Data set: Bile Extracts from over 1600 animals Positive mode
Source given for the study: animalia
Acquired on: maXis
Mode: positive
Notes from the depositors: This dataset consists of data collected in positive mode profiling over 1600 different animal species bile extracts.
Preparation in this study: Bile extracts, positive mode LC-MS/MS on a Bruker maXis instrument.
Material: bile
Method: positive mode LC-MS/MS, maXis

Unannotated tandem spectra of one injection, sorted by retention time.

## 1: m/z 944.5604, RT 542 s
MZ  RelativeIntensity
109.1008  9
146.9834  65
184.0703  11
367.2532  13
603.5420  12
604.5425  8
625.5107  45
626.5168  17
627.5103  8
659.5013  7
749.5167  39
750.5103  28
808.3762  8
808.4941  15
808.5837  100
809.5847  41
810.5995  23
811.6024  9
940.7688  15
941.6947  13
941.7458  20
942.7472  16

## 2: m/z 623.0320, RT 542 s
MZ  RelativeIntensity
269.9325  10
289.9460  12
292.9125  9
331.9583  41
351.9556  12
353.9510  9
371.9621  11
393.9697  26
413.9824  16
415.9716  25
416.9542  14
455.9791  22
457.9766  19
475.9991  25
477.9253  16
477.9932  36
539.9968  96
541.0178  18
557.9706  16
558.0109  42
559.0246  13
623.0302  100

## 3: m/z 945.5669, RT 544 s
MZ  RelativeIntensity
146.9868  46
275.1868  7
367.2566  7
603.5344  21
625.4286  9
625.5068  33
626.5178  21
749.5087  41
750.4736  11
750.5313  11
751.5305  7
808.4974  11
808.5864  100
809.4724  11
809.5887  39
810.5983  12
813.6349  7
941.7424  20
941.7996  13
942.7512  18
943.6668  12
943.7617  31

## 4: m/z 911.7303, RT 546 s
MZ  RelativeIntensity
95.0888  6
146.9836  12
283.0202  24
286.9919  8
293.2153  11
305.9774  100
306.9735  38
307.9882  14
319.2245  6
333.2112  10
335.2127  12
629.4727  7
631.4725  7
653.4537  8
655.4872  12
657.4898  6
908.5182  13
909.4039  6
909.4661  11
909.5135  12
909.7242  30
911.7256  100

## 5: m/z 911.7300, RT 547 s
MZ  RelativeIntensity
146.9866  12
263.2376  6
283.0165  22
284.0059  5
305.9779  100
306.9793  25
307.9762  10
333.1790  6
333.2096  9
335.2173  14
336.2197  7
337.2304  5
615.4995  8
627.4592  6
629.4623  8
655.5032  6
908.4484  6
908.5147  11
909.4771  6
909.5400  6
909.7133  35
911.7296  93

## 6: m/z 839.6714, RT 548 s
MZ  RelativeIntensity
146.9849  12
184.0757  99
185.0794  9
186.0830  7
207.9978  7
226.9565  6
291.1887  13
319.2186  40
320.2284  16
521.4547  12
557.4199  18
558.4269  11
652.5462  10
654.6234  7
723.4829  7
776.5029  8
778.5883  8
778.6225  8
779.6072  8
836.5859  7
837.6187  8
839.6826  100

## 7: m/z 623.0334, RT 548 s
MZ  RelativeIntensity
125.9939  12
204.9736  11
288.0159  9
291.9196  10
309.9506  10
311.2996  15
331.9582  19
393.9008  10
393.9657  37
395.9514  18
413.9525  8
415.9643  24
416.9623  11
455.9866  35
457.9703  17
475.9596  17
475.9981  31
477.9901  60
540.0031  100
540.9911  15
558.0197  37
623.0296  98

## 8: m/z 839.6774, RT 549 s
MZ  RelativeIntensity
146.9677  3
146.9878  4
184.0737  33
185.0658  4
185.0835  4
270.9769  3
291.1956  6
319.2253  27
320.2213  4
321.2326  3
362.9207  3
521.4590  4
557.3306  3
557.4200  15
558.3996  7
639.4908  8
640.4457  4
652.5233  3
653.5500  3
654.5837  3
836.6558  3
839.6773  100

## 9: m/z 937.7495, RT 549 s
MZ  RelativeIntensity
146.9852  11
158.9596  4
305.9767  6
306.9776  5
319.2243  12
333.2054  17
334.2068  4
335.2165  12
365.2311  5
641.4796  6
654.4696  6
655.4900  15
656.4976  6
657.4935  7
683.4994  5
749.4591  5
750.4890  6
808.5818  9
933.7405  4
935.5679  5
935.7302  40
937.7457  100

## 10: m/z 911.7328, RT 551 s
MZ  RelativeIntensity
283.0184  3
305.9788  22
306.9823  4
309.2133  3
333.1983  16
335.2164  20
336.2180  4
337.2394  3
577.5070  3
615.4871  4
627.4417  3
629.4727  7
630.4498  3
631.4935  3
653.4778  3
655.4694  4
655.5004  5
656.4877  4
657.4984  5
909.5391  7
909.7150  37
911.7328  100

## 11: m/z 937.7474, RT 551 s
MZ  RelativeIntensity
305.9839  7
319.2274  8
321.2360  7
333.2055  12
335.1811  4
335.2179  14
336.2190  3
603.5280  4
641.5262  10
643.5315  4
653.4354  6
653.4861  9
655.4865  14
656.4927  7
657.4950  7
808.5588  4
809.5863  4
934.7086  5
935.5956  4
935.6547  11
935.7291  42
937.7484  100

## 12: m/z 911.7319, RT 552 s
MZ  RelativeIntensity
283.0222  6
305.9805  14
306.9733  4
307.9753  3
333.2068  11
334.2113  3
335.2207  12
336.2274  3
615.4935  5
627.4443  4
628.4506  4
629.4727  10
653.4793  3
654.4785  3
655.4620  5
655.5125  5
656.5068  5
657.4897  5
908.5009  4
909.5418  4
909.7155  36
911.7339  100

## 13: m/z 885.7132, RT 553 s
MZ  RelativeIntensity
146.9864  11
164.9183  6
283.0182  18
283.9716  7
293.2140  14
305.2075  5
305.9792  12
309.2038  7
333.2040  43
335.2119  30
337.2297  6
577.5393  7
589.4785  6
627.4571  25
627.5322  5
628.4694  9
629.4863  18
630.4929  7
882.7209  7
883.5711  13
883.7061  86
885.7112  100

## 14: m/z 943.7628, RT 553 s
MZ  RelativeIntensity
146.9836  38
365.2324  16
603.5283  12
625.5198  25
641.5143  12
657.4909  14
658.5117  13
687.5187  14
749.4965  30
749.5203  33
750.5073  13
751.5101  17
808.5887  61
809.5295  16
809.5916  32
810.5887  16
939.6188  15
939.6895  20
939.7810  43
940.7728  100
941.7386  59
943.7528  82

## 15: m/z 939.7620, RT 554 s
MZ  RelativeIntensity
146.9825  9
226.9504  8
319.1898  6
319.2278  10
333.2010  9
335.2190  19
603.5327  7
641.5119  12
642.5230  6
655.4343  8
655.4901  17
656.4936  8
657.5093  9
658.5064  7
749.5146  11
808.5775  15
809.5927  8
935.7256  9
936.6647  7
936.7417  19
937.7475  100
939.7543  95

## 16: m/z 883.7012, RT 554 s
MZ  RelativeIntensity
109.0888  6
146.9876  9
232.8949  6
282.9615  6
283.0224  23
305.9871  16
333.1977  19
335.2197  22
361.0284  7
489.3029  6
506.3481  6
551.4585  6
603.4661  6
627.4074  6
627.4569  12
627.4999  7
629.3991  7
643.3395  6
646.5101  7
880.6812  6
881.6480  9
883.6989  100

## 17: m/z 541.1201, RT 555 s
MZ  RelativeIntensity
135.0021  1
167.0571  1
168.0605  1
170.0466  1
190.1028  1
200.9529  1
225.0539  1
227.0393  1
268.0051  1
283.0482  1
283.2743  1
299.0654  2
300.0543  1
301.0615  3
302.0579  2
303.0475  1
345.9692  1
362.0260  1
418.0189  1
541.1165  100

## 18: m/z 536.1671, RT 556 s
MZ  RelativeIntensity
140.0326  5
167.0593  45
168.0619  13
169.0535  6
223.0650  20
225.0476  12
239.0568  5
281.0533  23
282.2839  7
283.0371  12
299.0605  100
300.0620  22
301.0582  11
326.9711  6
344.9756  25
345.9306  5
345.9788  5
359.0247  11
360.0260  9
414.9768  5
415.0333  13
416.0339  9

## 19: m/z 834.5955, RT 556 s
MZ  RelativeIntensity
146.9861  100
164.9919  9
184.0739  78
185.0741  14
207.9976  12
226.9534  18
319.2293  9
341.3106  8
469.2712  9
627.5402  13
629.5546  9
649.5164  52
650.5261  21
651.4683  8
651.5311  39
652.5338  18
773.4681  11
773.5168  13
774.5168  12
775.5278  19
776.5256  9
832.5828  18

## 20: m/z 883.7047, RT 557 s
MZ  RelativeIntensity
226.9523  6
263.2384  4
275.1887  4
283.0236  15
293.2030  7
305.9556  7
305.9768  9
333.2071  18
334.2119  14
335.2127  5
478.8637  5
543.5030  5
551.4880  6
625.5134  5
627.4738  17
628.4099  4
629.4864  12
630.4554  9
796.5878  5
814.6057  4
881.7023  5
883.7029  100

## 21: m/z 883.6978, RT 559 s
MZ  RelativeIntensity
100.9386  6
137.1457  7
226.9498  8
239.2383  6
275.2037  9
283.0225  20
286.9994  6
293.2158  7
305.9830  6
333.2064  43
334.1836  7
335.2236  12
336.2227  8
337.1859  7
430.9161  7
574.4884  6
627.4101  7
627.4477  15
628.4832  7
631.4948  6
881.6937  7
883.7071  100

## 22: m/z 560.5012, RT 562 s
MZ  RelativeIntensity
255.2614  5
376.9766  6
560.4955  100

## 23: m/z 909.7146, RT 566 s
MZ  RelativeIntensity
158.1582  2
283.0193  5
286.9922  6
303.9898  3
305.9756  8
306.9866  3
307.9837  3
333.2023  18
334.2032  6
335.2217  11
599.4852  3
614.4664  2
615.4662  3
627.4609  6
629.4888  4
631.4814  2
653.4714  4
654.4622  4
655.4730  6
656.4907  3
907.7047  2
909.7170  100

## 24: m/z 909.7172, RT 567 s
MZ  RelativeIntensity
226.9464  3
293.2030  2
294.2076  2
305.9783  12
333.2008  23
334.2028  5
335.2136  10
336.2088  2
577.5217  3
599.5035  2
613.4875  2
627.4501  8
628.4644  4
629.4723  6
630.4785  2
631.5150  2
653.4094  2
653.4738  9
654.4882  4
655.4849  8
656.4905  2
909.7107  100

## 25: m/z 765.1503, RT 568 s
MZ  RelativeIntensity
184.0760  21
185.0816  6
216.9268  4
223.0666  7
224.0616  5
225.0354  4
226.9557  3
228.1298  3
255.1706  3
281.0545  3
285.0227  3
298.0410  3
299.0591  7
300.0620  7
301.0511  4
355.0623  3
356.0550  4
357.0551  6
359.0298  5
623.4976  15
624.5063  8
765.1601  100

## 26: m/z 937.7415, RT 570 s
MZ  RelativeIntensity
146.9825  4
226.9501  5
319.2149  5
321.2408  3
333.1983  17
335.2153  13
336.2213  3
365.2244  3
603.5327  4
625.5175  3
626.4908  3
641.5118  9
642.5151  5
653.4739  13
654.4771  7
655.4844  11
656.4908  8
808.5797  7
809.5427  3
809.5836  8
935.7269  66
937.7484  100

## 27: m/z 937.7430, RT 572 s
MZ  RelativeIntensity
226.9541  4
319.2179  7
333.1991  20
334.2002  7
335.1787  4
335.2219  11
336.2093  4
603.5335  6
625.5197  6
639.4909  6
641.5112  6
653.4727  18
654.4750  3
655.4918  18
656.5058  3
657.4878  4
808.5870  7
809.4731  3
809.6028  4
935.5075  5
935.7305  74
937.7358  100

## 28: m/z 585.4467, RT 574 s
MZ  RelativeIntensity
132.9812  4
158.9507  4
158.9817  6
184.8915  7
186.9984  4
200.9503  4
226.9488  5
529.3827  8
530.3415  4
585.4459  100

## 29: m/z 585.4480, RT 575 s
MZ  RelativeIntensity
208.1472  5
243.9501  5
255.1221  5
256.8718  6
529.3896  9
530.3808  7
585.4476  100

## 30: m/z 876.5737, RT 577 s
MZ  RelativeIntensity
95.0864  8
127.1085  6
146.9853  100
158.9582  7
226.9506  6
603.5425  23
604.4788  7
604.5319  12
625.5173  61
626.5262  21
627.5422  7
749.4305  11
749.5067  32
750.4852  15
751.4869  7
808.3990  7
808.5047  37
808.5784  79
809.5409  28
809.5870  34
810.5912  24
811.5839  9

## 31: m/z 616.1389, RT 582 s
MZ  RelativeIntensity
167.0550  19
227.0428  7
239.0999  20
240.0970  22
241.0932  9
242.0930  8
285.0176  9
286.0100  14
287.0074  27
287.9933  7
300.0576  10
301.0515  9
302.0571  12
303.0194  7
303.0574  7
356.0680  16
357.0628  21
358.0647  22
359.0486  11
359.0697  11
421.9879  7
616.1363  100

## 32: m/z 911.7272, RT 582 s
MZ  RelativeIntensity
283.0150  3
293.2059  4
305.9776  4
306.9794  4
333.2023  28
334.2087  5
335.2220  8
336.2071  4
577.5008  6
577.5469  3
613.4850  3
627.4588  9
628.4551  3
629.4665  3
631.4598  4
653.4685  10
654.4809  5
655.4850  14
656.4966  3
909.4971  4
909.7098  70
911.7318  100

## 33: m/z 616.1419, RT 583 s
MZ  RelativeIntensity
167.0589  18
169.0447  7
171.0465  7
216.9241  6
239.0928  9
240.0925  10
241.0916  14
285.0109  7
286.0023  6
287.0116  17
299.0566  7
300.0496  9
301.0550  24
302.0639  8
303.0279  8
356.0649  13
357.0678  21
358.0688  18
420.9787  7
421.9836  9
422.9962  7
616.1383  100

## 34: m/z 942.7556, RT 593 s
MZ  RelativeIntensity
146.9837  43
164.9931  11
226.9460  12
319.2221  13
365.2260  50
625.5221  36
626.5234  18
641.5007  11
656.4814  14
659.4877  11
749.5037  20
750.5093  12
808.3749  13
808.5040  59
808.5811  62
809.4983  24
809.5864  31
937.7407  12
938.7591  61
939.7614  100
940.7532  69
942.7518  95

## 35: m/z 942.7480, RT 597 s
MZ  RelativeIntensity
146.9870  48
322.2452  17
335.2245  17
365.2301  73
603.5421  26
625.5093  19
626.5113  16
659.4664  19
660.4872  26
685.5148  17
749.5073  39
808.4966  58
808.5833  100
809.4363  16
809.5632  26
809.6022  39
810.6009  26
938.7537  80
939.6512  18
939.7784  71
940.6862  29
940.7658  59

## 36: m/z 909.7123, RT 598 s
MZ  RelativeIntensity
123.1187  4
158.9672  4
226.9464  10
305.9765  4
333.2025  27
334.1969  6
335.2157  15
430.9096  6
577.5234  6
599.4765  4
600.5024  5
603.5320  6
627.4560  8
628.4680  7
629.4514  4
631.4925  4
653.4039  4
653.4716  11
655.4282  5
655.4772  9
907.6862  6
909.7119  100

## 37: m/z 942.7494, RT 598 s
MZ  RelativeIntensity
146.9840  51
226.9492  18
335.2012  14
365.2276  19
367.2463  21
603.5302  26
625.4978  27
626.4821  13
685.5059  18
749.4308  13
749.5087  26
750.5140  20
808.4957  37
808.5885  77
809.4520  14
809.5032  17
809.5797  51
938.7471  44
939.7670  43
940.6437  15
940.7581  35
942.7452  100

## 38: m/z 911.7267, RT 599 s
MZ  RelativeIntensity
135.1172  5
305.9844  7
333.1603  6
333.2039  37
334.2068  6
335.2144  10
336.2151  6
337.2322  6
365.2212  7
576.4249  6
599.5038  6
627.4632  16
629.4758  8
653.4846  14
654.4822  7
655.4832  15
657.5010  6
908.7067  7
909.5117  7
909.6187  22
909.7145  91
911.7354  100

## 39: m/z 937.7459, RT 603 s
MZ  RelativeIntensity
146.9821  15
226.9583  9
270.9719  5
293.2154  8
319.2003  7
333.1979  19
334.2100  5
335.2173  12
366.2371  5
392.8931  6
641.5165  6
643.5262  5
653.4759  24
654.4792  7
655.4292  7
655.4824  10
656.5122  8
685.4951  6
808.4937  6
809.5029  6
935.7348  77
937.7581  100

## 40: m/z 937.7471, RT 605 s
MZ  RelativeIntensity
146.9904  9
226.9480  25
333.1996  18
335.1824  10
335.2122  18
337.2366  11
362.9044  10
365.2222  12
614.4694  7
625.5105  10
641.4669  7
653.4619  32
654.4780  9
655.4148  7
655.4787  13
656.4152  7
659.5020  8
749.5192  7
935.4863  7
935.5459  9
935.7336  66
937.7493  100

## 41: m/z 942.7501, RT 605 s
MZ  RelativeIntensity
146.9842  31
226.9532  31
365.2266  51
367.2484  16
603.5361  19
604.4973  17
625.5166  43
626.5285  20
749.5095  51
750.5193  21
808.4797  82
808.5739  90
809.4321  19
809.5041  27
809.5897  51
810.5741  26
938.6644  24
938.7573  51
939.7521  81
940.7101  46
940.7739  63
942.7587  100

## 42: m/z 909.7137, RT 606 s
MZ  RelativeIntensity
135.1286  4
189.0650  4
226.9545  20
235.1402  5
305.9845  10
333.1136  4
333.2010  21
334.2090  8
335.2099  17
362.9317  7
462.3708  4
577.5333  5
601.5291  5
627.4116  5
627.4457  11
629.4748  6
642.4321  5
653.4639  8
654.4619  6
740.6071  4
843.7150  5
909.7126  100

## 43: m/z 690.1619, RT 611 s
MZ  RelativeIntensity
167.0595  8
216.9276  6
225.0496  10
226.0470  7
239.0966  11
240.0941  8
241.0619  6
241.0927  14
301.0544  8
357.0660  14
358.0594  7
359.0414  10
360.0302  14
361.0151  16
361.9793  7
362.0318  9
430.0887  6
431.0916  10
432.0816  7
433.0697  6
686.4474  13
690.1583  100

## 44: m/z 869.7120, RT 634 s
MZ  RelativeIntensity
120.9655  7
146.9810  7
158.9655  8
195.1740  6
226.9277  10
226.9548  28
319.2261  14
321.2071  11
321.2378  34
322.2403  8
362.9204  10
572.4761  8
586.4445  12
588.4716  6
613.4636  6
621.4857  11
641.5096  7
800.5090  6
808.4811  9
866.6885  9
867.7054  40
869.7184  100

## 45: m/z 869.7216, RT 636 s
MZ  RelativeIntensity
132.9946  6
135.0075  10
146.9854  11
158.9663  6
185.1321  7
226.9534  46
319.2164  21
321.2388  16
351.2059  8
362.9235  8
430.9184  6
550.4783  7
551.5014  7
585.4538  6
613.4792  7
615.4799  9
641.4651  7
641.5219  13
804.5287  9
808.4794  9
867.7059  40
869.7174  100

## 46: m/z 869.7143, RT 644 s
MZ  RelativeIntensity
146.9805  5
158.9474  6
226.9526  16
305.2553  7
319.1992  9
319.2237  16
320.2188  8
321.2381  5
571.4523  7
585.4255  8
585.4584  6
587.4552  7
611.4476  5
613.4858  9
614.4650  5
639.4830  6
641.5062  5
745.4774  5
867.5604  10
867.6223  19
867.7032  60
869.7167  100

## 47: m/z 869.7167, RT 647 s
MZ  RelativeIntensity
158.9500  5
226.9456  16
291.1951  8
293.2056  10
319.2195  30
321.2434  18
362.9078  5
549.4731  6
571.4619  8
585.4343  8
587.4526  16
611.4515  6
613.4636  8
613.4850  11
639.4706  10
640.5223  7
641.5164  8
642.5169  6
866.6563  6
867.5627  10
867.7038  83
869.7134  100

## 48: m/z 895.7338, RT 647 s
MZ  RelativeIntensity
107.0812  6
108.0909  5
158.9646  7
170.9287  5
216.9227  12
226.9538  9
227.9462  5
293.2072  5
319.1993  9
319.2249  16
321.2334  13
611.4348  6
613.4682  9
614.4658  8
640.5005  5
642.5258  7
723.4970  5
773.4840  5
893.5386  7
893.5852  6
893.6795  32
895.7329  100

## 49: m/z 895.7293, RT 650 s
MZ  RelativeIntensity
158.9548  7
226.9557  7
293.2050  9
319.2010  20
319.2271  18
320.1951  11
320.2303  9
321.2235  12
575.5046  8
576.4861  6
611.4191  8
611.4715  7
613.4755  11
614.4533  7
643.4690  6
810.6035  8
832.5741  9
893.1463  6
893.5004  13
893.6175  13
893.7173  64
895.7271  100

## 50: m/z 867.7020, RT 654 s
MZ  RelativeIntensity
158.9659  3
226.9511  9
291.1656  4
291.1971  4
293.2035  3
319.2241  25
321.2367  4
549.4875  7
551.4933  3
571.4685  4
572.4771  5
585.2940  3
585.4454  6
586.4518  4
611.3893  3
611.4792  5
613.4709  8
615.4853  3
639.4879  7
642.4784  3
809.6004  3
867.7033  100

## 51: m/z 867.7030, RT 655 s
MZ  RelativeIntensity
95.0713  3
135.0080  3
156.9866  3
176.8974  3
226.9520  4
291.1948  3
293.2023  4
319.2232  40
320.2316  4
321.2233  4
571.4583  3
585.4119  6
585.4604  9
586.4545  4
599.4932  3
611.4667  4
613.4787  12
614.4942  3
615.5092  4
639.4532  3
641.4990  4
867.7006  100

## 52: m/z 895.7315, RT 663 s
MZ  RelativeIntensity
226.9492  3
291.1868  3
293.2124  5
319.2192  19
319.2806  2
320.2305  4
321.2339  8
575.4941  3
597.4919  3
611.4507  12
612.4566  4
613.4824  16
614.4708  6
639.4182  4
639.4899  8
640.4305  3
640.5091  5
641.4551  4
641.5040  3
893.5115  3
893.7252  59
895.7328  100

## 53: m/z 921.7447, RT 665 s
MZ  RelativeIntensity
135.0034  6
176.0774  4
243.9314  4
307.9674  4
319.1282  4
319.1777  6
319.2146  29
320.2175  7
321.2281  5
603.5413  8
625.4693  5
625.5129  8
637.4894  5
638.4654  5
639.4074  5
639.4957  25
640.5145  11
723.4821  6
919.4240  5
919.6555  13
919.7325  36
921.7546  100

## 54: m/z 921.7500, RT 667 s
MZ  RelativeIntensity
107.9633  5
146.9552  6
174.0057  4
243.9328  5
319.2257  35
320.2197  5
347.2099  5
625.5251  5
637.4633  6
639.4371  5
639.4886  24
640.5070  6
641.4923  7
666.4332  4
667.4779  5
723.5040  5
853.6215  5
919.7338  36
921.7507  100

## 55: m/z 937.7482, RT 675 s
MZ  RelativeIntensity
148.0383  6
158.9629  8
333.2000  13
335.2159  8
337.2266  7
516.0118  7
552.5142  6
586.4545  6
653.4045  6
653.4416  14
654.4767  6
655.5106  13
656.4973  7
657.4818  6
800.6506  6
867.7090  12
868.7015  10
869.7238  34
870.6954  8
870.7360  6
935.7388  7
937.7493  100

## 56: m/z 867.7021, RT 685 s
MZ  RelativeIntensity
158.9673  11
226.9462  10
240.1059  5
291.1950  8
317.2035  17
318.2098  5
319.2240  15
320.2179  15
321.2295  7
362.8985  7
438.0499  5
577.5108  6
585.4406  14
611.4097  9
611.4462  22
613.4981  7
867.6971  100

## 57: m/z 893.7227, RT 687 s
MZ  RelativeIntensity
147.9924  5
158.9698  7
226.9455  8
291.2006  10
317.2083  15
318.2156  6
319.2229  11
350.2177  4
418.9937  4
577.5147  5
599.5052  6
611.3941  6
611.4649  19
612.4872  6
613.4361  7
613.4824  10
614.4941  4
637.4640  5
638.4820  12
639.5001  6
757.7250  4
893.7167  100

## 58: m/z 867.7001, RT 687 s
MZ  RelativeIntensity
146.9724  5
167.1463  4
176.0583  7
226.9528  9
291.1952  10
299.2186  4
317.2070  18
319.2156  9
392.8777  4
575.4517  4
585.4445  6
586.4553  4
611.4066  6
611.4482  9
612.4756  7
613.4490  5
625.4977  4
639.4456  4
639.5005  5
745.3916  4
865.7225  4
867.7048  100

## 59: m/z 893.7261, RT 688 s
MZ  RelativeIntensity
146.9861  7
147.0839  4
158.9697  6
226.9486  8
291.1976  13
317.2152  25
318.2129  14
319.2188  10
577.4837  5
577.5296  5
579.5571  6
611.4622  18
613.4694  11
614.4962  6
637.4495  11
637.4879  10
638.5009  6
639.4438  9
760.5087  5
808.5827  4
829.7322  4
893.7294  100

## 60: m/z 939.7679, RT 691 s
MZ  RelativeIntensity
146.9819  11
226.9525  13
228.9620  7
270.9824  7
333.1670  10
333.2012  23
335.2191  10
625.4880  9
654.4705  6
655.4957  12
767.6156  7
808.4456  11
808.6036  10
809.6260  6
811.6360  9
868.7070  10
869.7795  7
870.6951  7
921.7728  11
937.6576  14
937.7470  58
939.7728  100

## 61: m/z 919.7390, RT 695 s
MZ  RelativeIntensity
158.9604  7
226.9577  15
277.2153  7
317.2047  15
476.2819  5
509.1786  5
637.4509  11
637.4945  13
638.4695  11
639.4973  8
667.4504  5
782.5390  5
782.5788  7
783.5388  8
799.6462  7
919.7475  100

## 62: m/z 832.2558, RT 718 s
MZ  RelativeIntensity
146.9852  16
167.0586  21
221.0864  10
225.0482  16
239.0968  46
240.1015  12
281.0533  12
295.1108  11
299.0668  66
355.0718  100
356.0708  30
357.0693  21
359.0345  19
373.0898  14
415.0434  14
416.0277  10
429.0872  20
489.0426  12
649.5180  18
773.5176  20
774.5140  19
775.5131  10

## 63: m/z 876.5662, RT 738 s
MZ  RelativeIntensity
146.9844  67
184.0811  8
188.0046  8
226.9552  19
336.9322  11
465.2361  8
603.5313  26
625.5133  54
626.4587  14
626.5085  20
627.5225  15
749.4370  14
749.5043  64
750.3846  8
750.5084  25
751.4940  10
808.4651  13
808.5829  100
809.4721  12
809.5734  55
810.5992  24
811.5881  12
